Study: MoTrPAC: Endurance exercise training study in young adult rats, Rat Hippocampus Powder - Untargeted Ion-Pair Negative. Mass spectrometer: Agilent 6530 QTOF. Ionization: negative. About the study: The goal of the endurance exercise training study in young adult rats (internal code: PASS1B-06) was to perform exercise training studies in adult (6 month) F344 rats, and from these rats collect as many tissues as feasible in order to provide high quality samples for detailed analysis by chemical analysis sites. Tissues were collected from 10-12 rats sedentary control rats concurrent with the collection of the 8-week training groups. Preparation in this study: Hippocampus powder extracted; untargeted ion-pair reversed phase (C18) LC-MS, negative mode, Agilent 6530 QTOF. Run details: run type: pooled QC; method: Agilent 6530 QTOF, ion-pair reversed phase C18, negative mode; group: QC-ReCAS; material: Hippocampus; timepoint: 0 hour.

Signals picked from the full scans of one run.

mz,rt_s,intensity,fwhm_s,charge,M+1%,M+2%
116.928,59,3.3e3,11,-,-,-
1038.992,61,3.6e3,4,-,-,-
824.959,61,3.5e3,4,-,-,-
1192.942,61,3.3e3,10,-,-,-
946.940,61,3.1e3,8,-,-,-
726.981,61,3.0e3,3,-,-,-
1062.996,61,2.7e3,8,-,-,-
957.004,61,2.5e3,4,-,-,-
742.961,61,2.4e3,4,-,-,-
710.999,61,2.4e3,3,-,-,-
1111.957,61,2.4e3,10,-,-,-
381.005,61,2.2e3,6,-,-,-
658.960,62,3.0e3,14,-,-,-
1100.013,62,2.6e3,9,-,-,-
838.937,62,2.3e3,11,-,-,-
740.964,63,3.4e3,11,-,-,-
238.993,63,3.1e3,10,-,-,-
1108.501,63,2.9e3,8,-,-,-
336.970,64,3.3e3,7,-,-,-
1002.956,64,3.0e3,10,-,-,-
571.084,64,2.9e3,6,-,-,-
1140.458,64,2.8e3,4,-,-,-
920.949,64,2.6e3,11,-,-,-
1018.010,64,2.3e3,7,-,-,-
684.955,64,2.0e3,6,-,-,-
969.964,64,1.7e3,10,-,-,-
1063.097,64,1.6e3,5,-,-,-
420.971,65,3.6e3,6,-,-,-
1083.481,65,3.5e3,5,2,153,-
1147.944,65,3.5e3,7,-,-,-
915.068,65,3.2e3,7,-,-,-
985.001,65,3.2e3,6,1,56,-
1050.465,65,2.8e3,7,-,-,-
1065.948,65,2.5e3,6,-,-,-
993.493,65,2.5e3,6,-,-,-
975.951,65,2.5e3,5,-,-,-
1026.504,65,2.4e3,7,-,-,-
981.093,65,2.4e3,5,-,-,-
555.110,65,2.3e3,6,-,-,-
892.882,65,2.2e3,4,-,-,-
976.881,65,2.2e3,4,-,-,-
1111.021,65,2.1e3,6,-,-,-
1010.472,65,2.0e3,4,-,-,-
1079.073,65,2.0e3,4,-,-,-
952.495,65,1.8e3,5,-,-,-
1161.077,65,1.7e3,5,-,-,-
951.987,66,3.5e3,8,-,-,-
669.060,66,3.3e3,6,-,-,-
1140.888,66,3.2e3,7,-,-,-
712.902,66,3.1e3,9,-,-,-
1013.042,66,3.1e3,5,-,-,-
1157.495,66,3.0e3,5,-,-,-
1133.471,66,2.7e3,5,-,-,-
796.902,66,2.7e3,6,-,-,-
918.973,66,2.7e3,11,-,-,-
616.923,66,2.7e3,5,-,-,-
1164.904,66,2.5e3,7,-,-,-
1189.448,66,2.5e3,5,-,-,-
1099.458,66,2.2e3,6,2,167,-
960.478,66,2.2e3,4,-,-,-
767.035,66,2.2e3,4,-,-,-
1114.931,66,1.9e3,5,-,-,-
1117.493,66,1.9e3,4,-,-,-
685.035,66,1.8e3,4,-,-,-
1068.501,66,1.3e3,5,-,-,-
1198.496,67,3.3e3,6,-,-,-
899.095,67,3.0e3,6,-,-,-
1095.041,67,2.7e3,5,-,-,-
849.034,67,2.7e3,7,-,-,-
419.975,67,2.6e3,5,-,-,-
637.113,67,2.6e3,5,-,-,-
1193.019,67,2.1e3,7,-,-,-
1076.495,67,2.1e3,5,-,-,-
697.066,67,2.0e3,5,-,-,-
801.118,67,1.8e3,6,-,-,-
985.506,67,1.8e3,6,-,-,-
488.002,67,1.5e3,5,-,-,-
898.014,68,3.2e3,8,-,-,-
1045.027,68,2.5e3,8,-,-,-
473.108,68,2.2e3,5,-,-,-
156.991,68,2.1e3,10,-,-,-
1191.493,68,1.8e3,5,-,-,-
1082.899,68,1.4e3,8,-,-,-
841.039,69,3.4e3,4,-,-,-
759.039,69,3.1e3,10,-,-,-
1152.967,69,2.9e3,5,-,-,-
783.018,69,2.7e3,4,-,-,-
1193.969,69,2.6e3,7,-,-,-
595.033,69,2.5e3,9,-,-,-
1176.970,69,2.3e3,9,-,-,-
865.018,69,2.2e3,7,-,-,-
971.993,69,1.9e3,9,-,-,-
1079.974,69,1.9e3,8,-,-,-
906.966,70,3.5e3,4,-,-,-
478.984,70,3.4e3,4,-,-,-
890.985,70,2.8e3,6,-,-,-
988.969,70,2.7e3,11,-,-,-
429.014,70,2.3e3,4,-,-,-
381.009,71,1.8e3,8,-,-,-
104.036,73,2.9e3,4,-,-,-
242.079,74,3.5e3,6,-,-,-
361.138,74,3.0e3,4,-,-,-
573.219,74,3.0e3,4,-,-,-
549.161,74,1.4e3,5,-,-,-
150.079,74,1.1e3,8,-,-,-
292.056,74,1.1e3,4,-,-,-
653.122,75,2.5e3,4,1,35,-
778.137,75,2.4e3,4,1,36,-
508.126,75,2.3e3,4,-,-,-
471.152,75,2.3e3,5,-,-,-
345.145,75,1.5e3,4,-,-,-
659.267,75,1.2e3,4,-,-,-
339.063,75,9.7e2,6,-,-,-
873.231,76,3.4e3,4,1,45,-
721.180,76,3.4e3,4,1,27,-
971.212,76,3.1e3,4,-,-,-
846.196,76,2.9e3,4,-,-,-
374.036,76,2.8e3,5,-,-,-
521.034,76,2.3e3,5,-,-,-
1116.189,76,2.3e3,5,-,-,-
1089.149,76,2.2e3,4,-,-,-
1096.225,76,2.0e3,4,-,-,-
646.048,76,1.8e3,4,-,-,-
132.923,76,1.5e3,9,-,-,-
867.163,76,1.4e3,3,1,85,-
1028.170,76,1.4e3,6,-,-,-
1035.227,76,1.3e3,5,-,-,-
537.002,76,1.1e3,4,-,-,-
1010.179,76,1.1e3,4,-,-,-
1160.246,76,9.9e2,4,-,-,-
411.985,76,8.7e2,4,-,-,-
741.144,77,3.5e3,4,1,43,-
1130.177,77,2.2e3,4,-,-,-
998.244,77,2.1e3,4,1,58,-
1036.148,77,1.7e3,4,-,-,-
748.220,77,1.4e3,4,-,-,-
376.101,77,1.2e3,7,-,-,-
325.125,77,1.1e3,7,-,-,-
1044.213,77,9.1e2,4,-,-,-
596.163,77,8.7e2,5,-,-,-
543.163,78,3.0e3,5,-,-,-
668.176,78,2.9e3,4,-,-,-
786.120,78,2.8e3,4,-,-,-
793.190,78,2.8e3,4,-,-,-
918.202,78,2.2e3,6,-,-,-
536.090,78,1.9e3,4,-,-,-
769.277,78,1.4e3,4,-,-,-
652.101,78,1.1e3,4,-,-,-
1045.012,79,3.1e3,5,-,-,-
792.174,79,3.0e3,5,-,-,-
893.277,79,2.2e3,4,-,-,-
346.093,79,1.9e3,7,-,-,-
466.123,79,1.5e3,9,-,-,-
527.088,79,1.2e3,4,-,-,-
115.921,79,1.0e3,6,-,-,-
130.062,80,2.4e3,5,-,-,-
88.040,80,1.8e3,7,-,-,-
507.152,80,1.6e3,5,-,-,-
433.056,80,1.6e3,5,-,-,-
669.203,80,1.5e3,6,-,-,-
573.129,80,1.4e3,4,-,-,-
628.176,80,1.4e3,6,-,-,-
665.215,82,1.2e3,6,-,-,-
173.093,84,2.0e3,7,-,-,-
323.078,85,2.9e3,5,-,-,-
59.015,85,2.6e3,15,-,-,-
141.017,85,1.9e3,16,-,-,-
139.984,85,1.6e3,5,-,-,-
788.185,85,1.5e3,5,-,-,-
299.136,85,1.1e3,7,-,-,-
1028.169,85,1.0e3,13,-,-,-
214.181,85,9.4e2,7,-,-,-
78.959,86,2.7e3,8,-,-,-
281.031,86,2.5e3,5,-,-,-
605.115,86,2.5e3,5,-,-,-
768.116,86,2.1e3,5,-,-,-
647.160,86,2.0e3,10,-,-,-
790.094,86,1.9e3,8,-,-,-
611.144,86,1.8e3,8,-,-,-
669.143,86,1.8e3,7,-,-,-
810.161,86,1.7e3,7,-,-,-
242.079,86,1.6e3,6,-,-,-
951.183,86,1.6e3,7,-,-,-
643.065,86,1.5e3,7,-,-,-
121.089,86,1.5e3,9,-,-,-
812.079,86,1.4e3,13,-,-,-
887.156,86,1.2e3,8,-,-,-
828.048,86,1.1e3,12,-,-,-
1050.151,86,1.1e3,13,-,-,-
307.074,86,9.5e2,5,-,-,-
116.072,87,3.1e3,6,-,-,-
444.032,87,2.3e3,17,-,-,-
279.073,87,2.3e3,5,-,-,-
243.063,87,1.3e3,8,-,-,-
611.091,87,1.3e3,6,-,-,-
198.075,87,1.3e3,9,-,-,-
437.062,87,1.1e3,10,-,-,-
752.117,87,1.0e3,5,-,-,-
377.044,87,9.1e2,6,-,-,-
595.096,87,8.9e2,8,-,-,-
969.073,88,1.4e3,8,-,-,-
356.065,88,8.8e2,5,-,-,-
516.103,88,8.4e2,9,-,-,-
1155.977,89,3.2e3,6,-,-,-
957.969,89,2.7e3,3,-,-,-
1037.072,89,2.6e3,4,-,-,-
1157.978,89,2.0e3,5,-,-,-
1035.937,89,1.8e3,4,-,-,-
215.033,89,1.3e3,9,-,-,-
261.979,89,1.1e3,5,-,-,-
458.039,89,9.8e2,10,-,-,-
1132.065,89,9.6e2,10,-,-,-
296.135,90,1.8e3,8,-,-,-
179.056,90,1.2e3,9,-,-,-
770.022,90,9.6e2,11,-,-,-
304.070,91,1.5e3,20,-,-,-
459.044,91,9.1e2,7,-,-,-
486.077,94,1.5e3,12,-,-,-
623.001,94,1.2e3,15,-,-,-
947.081,94,1.1e3,9,-,-,-
1030.081,94,9.1e2,7,-,-,-
987.035,94,8.7e2,10,-,-,-
752.108,94,8.6e2,8,-,-,-
627.098,95,1.8e3,7,-,-,-
194.906,95,1.1e3,27,-,-,-
970.991,95,9.1e2,5,-,-,-
792.015,95,8.7e2,8,-,-,-
303.013,96,2.6e3,17,-,-,-
931.115,96,1.6e3,7,-,-,-
909.135,96,1.5e3,7,-,-,-
401.986,96,1.4e3,16,-,-,-
764.019,96,1.3e3,10,-,-,-
867.086,96,1.2e3,16,-,-,-
585.052,96,1.1e3,10,-,-,-
905.033,96,9.2e2,6,-,-,-
1188.992,96,9.2e2,7,-,-,-
911.044,96,8.6e2,16,-,-,-
1052.055,96,8.4e2,8,-,-,-
607.030,97,2.1e3,8,-,-,-
320.076,97,1.3e3,16,-,-,-
460.000,97,1.3e3,15,-,-,-
601.016,97,1.2e3,6,-,-,-
845.106,97,1.1e3,4,-,-,-
477.972,97,1.1e3,16,-,-,-
466.014,98,1.7e3,15,-,-,-
629.016,98,1.2e3,17,-,-,-
542.001,98,1.2e3,11,-,-,-
239.938,98,1.2e3,6,-,-,-
748.051,98,1.2e3,13,-,-,-
726.070,98,1.2e3,6,-,-,-
948.997,98,9.5e2,10,-,-,-
803.973,98,9.4e2,10,-,-,-
1068.025,98,9.1e2,11,-,-,-
1046.057,98,8.4e2,4,-,-,-
400.982,99,1.3e3,18,-,-,-
786.002,99,9.3e2,15,-,-,-
319.983,101,1.8e3,9,-,-,-
111.020,104,3.0e3,8,-,-,-
134.895,105,1.2e3,14,-,-,-
565.993,105,9.5e2,19,-,-,-
381.011,106,1.3e3,12,-,-,-
470.038,107,1.9e3,13,-,-,-
477.062,107,1.4e3,8,-,-,-
230.047,107,1.4e3,11,-,-,-
114.934,107,1.3e3,8,-,-,-
563.997,107,1.2e3,11,-,-,-
395.062,107,1.1e3,8,-,-,-
577.037,107,9.6e2,6,-,-,-
681.964,107,8.6e2,12,-,-,-
295.040,107,8.6e2,8,-,-,-
469.031,107,8.5e2,13,-,-,-
388.036,108,2.0e3,8,-,-,-
488.010,108,1.9e3,8,-,-,-
646.000,108,1.5e3,16,-,-,-
328.107,108,1.5e3,8,-,-,-
406.008,108,1.1e3,11,-,-,-
628.026,108,1.1e3,9,-,-,-
306.034,108,1.0e3,11,-,-,-
647.995,108,1.0e3,6,-,-,-
559.069,109,1.6e3,6,-,-,-
570.011,109,1.3e3,9,-,-,-
483.990,109,1.2e3,22,-,-,-
375.135,109,1.1e3,5,-,-,-
573.019,109,9.8e2,4,-,-,-
552.042,110,1.6e3,10,-,-,-
61.989,110,1.1e3,14,-,-,-
481.991,110,9.4e2,14,-,-,-
1079.942,110,9.1e2,12,-,-,-
546.025,110,8.6e2,5,-,-,-
552.884,110,8.6e2,13,-,-,-
490.011,110,8.3e2,9,-,-,-
464.018,111,1.3e3,14,-,-,-
261.978,111,1.1e3,15,-,-,-
141.017,113,2.4e3,27,-,-,-
532.976,114,8.5e2,6,-,-,-
206.010,115,1.6e3,47,-,-,-
820.939,115,1.1e3,14,-,-,-
814.928,115,9.1e2,11,-,-,-
647.993,115,8.3e2,10,-,-,-
580.986,116,1.8e3,17,-,-,-
398.982,116,1.7e3,17,-,-,-
574.949,116,1.6e3,34,-,-,-
734.926,116,1.1e3,24,-,-,-
560.975,116,9.6e2,7,-,-,-
738.947,116,8.8e2,5,-,-,-
638.974,117,2.7e3,15,-,-,-
640.967,117,1.8e3,8,-,-,-
632.957,117,1.4e3,18,-,-,-
494.942,117,1.2e3,11,-,-,-
634.889,117,9.3e2,9,-,-,-
545.015,118,1.7e3,12,-,-,-
703.002,118,1.6e3,15,-,-,-
392.965,118,1.4e3,34,-,-,-
698.932,118,1.1e3,13,-,-,-
614.920,118,1.1e3,14,-,-,-
534.921,118,9.4e2,10,-,-,-
558.968,119,2.0e3,22,-,-,-
482.984,119,1.4e3,26,-,-,-
576.942,119,1.4e3,26,-,-,-
476.964,119,1.3e3,24,-,-,-
732.932,119,1.2e3,20,-,-,-
564.986,119,1.2e3,11,-,-,-
662.987,119,9.9e2,10,-,-,-
756.944,119,9.9e2,17,-,-,-
774.920,119,8.6e2,12,-,-,-
656.952,120,1.5e3,15,-,-,-
510.933,120,1.4e3,11,-,-,-
575.948,120,1.2e3,13,-,-,-
650.928,120,1.0e3,22,-,-,-
456.996,121,2.5e3,19,-,-,-
135.032,121,1.8e3,11,-,-,-
557.970,121,1.2e3,16,-,-,-
375.021,121,1.1e3,7,-,-,-
696.990,121,1.1e3,15,-,-,-
722.970,121,1.1e3,18,-,-,-
716.952,121,1.1e3,11,-,-,-
614.928,121,1.0e3,9,-,-,-
621.001,122,2.0e3,28,-,-,-
498.984,122,1.8e3,18,-,-,-
592.937,122,1.7e3,17,-,-,-
627.018,122,1.5e3,19,-,-,-
676.932,122,1.2e3,8,-,-,-
690.917,122,1.1e3,7,-,-,-
563.981,122,1.1e3,11,-,-,-
400.977,122,9.2e2,10,-,-,-
740.938,122,9.0e2,7,-,-,-
608.905,122,8.9e2,6,-,-,-
634.955,122,8.4e2,12,-,-,-
474.968,123,2.6e3,17,-,-,-
397.005,123,2.4e3,8,-,-,-
640.973,123,1.6e3,14,-,-,-
658.942,123,1.5e3,9,-,-,-
479.000,123,1.4e3,11,-,-,-
796.961,123,1.2e3,17,-,-,-
505.003,123,1.1e3,15,-,-,-
680.963,123,1.0e3,16,-,-,-
572.960,123,1.0e3,8,-,-,-
532.929,123,9.1e2,12,-,-,-
587.001,123,9.0e2,20,-,-,-
416.976,123,8.6e2,6,-,-,-
830.938,123,8.6e2,7,-,-,-
480.985,124,3.1e3,22,-,-,-
538.999,124,2.9e3,16,-,-,-
381.009,124,2.4e3,27,-,-,-
299.007,124,2.1e3,21,-,-,-
545.018,124,2.1e3,17,-,-,-
234.975,124,1.8e3,7,-,-,-
814.936,124,1.4e3,12,-,-,-
696.926,124,1.4e3,19,-,-,-
644.989,124,1.2e3,23,-,-,-
496.975,124,1.1e3,11,-,-,-
528.005,124,9.7e2,19,-,-,-
481.982,124,9.7e2,8,-,-,-
374.993,125,2.2e3,26,-,-,-
674.942,125,1.6e3,15,-,-,-
562.988,125,1.5e3,24,-,-,-
714.960,125,1.4e3,18,-,-,-
422.997,125,1.4e3,9,-,-,-
532.921,125,1.4e3,22,-,-,-
492.955,125,1.3e3,5,-,-,-
414.979,125,1.2e3,7,-,-,-
550.889,125,1.2e3,13,-,-,-
550.956,125,1.0e3,15,-,-,-
898.933,125,9.8e2,7,-,-,-
672.942,125,9.5e2,10,-,-,-
236.971,125,8.3e2,15,-,-,-
720.974,126,1.7e3,19,-,-,-
639.966,126,1.1e3,5,-,-,-
738.953,126,9.8e2,11,-,-,-
802.981,126,8.6e2,4,-,-,-
217.004,127,3.2e3,24,-,-,-
216.854,127,2.9e3,32,-,-,-
596.026,127,9.8e2,14,-,-,-
678.023,128,1.2e3,9,-,-,-
491.132,131,2.8e3,9,-,-,-
415.148,131,2.3e3,8,-,-,-
420.059,131,1.8e3,11,-,-,-
476.076,131,1.1e3,14,-,-,-
502.058,131,9.7e2,10,-,-,-
189.097,131,9.6e2,7,-,-,-
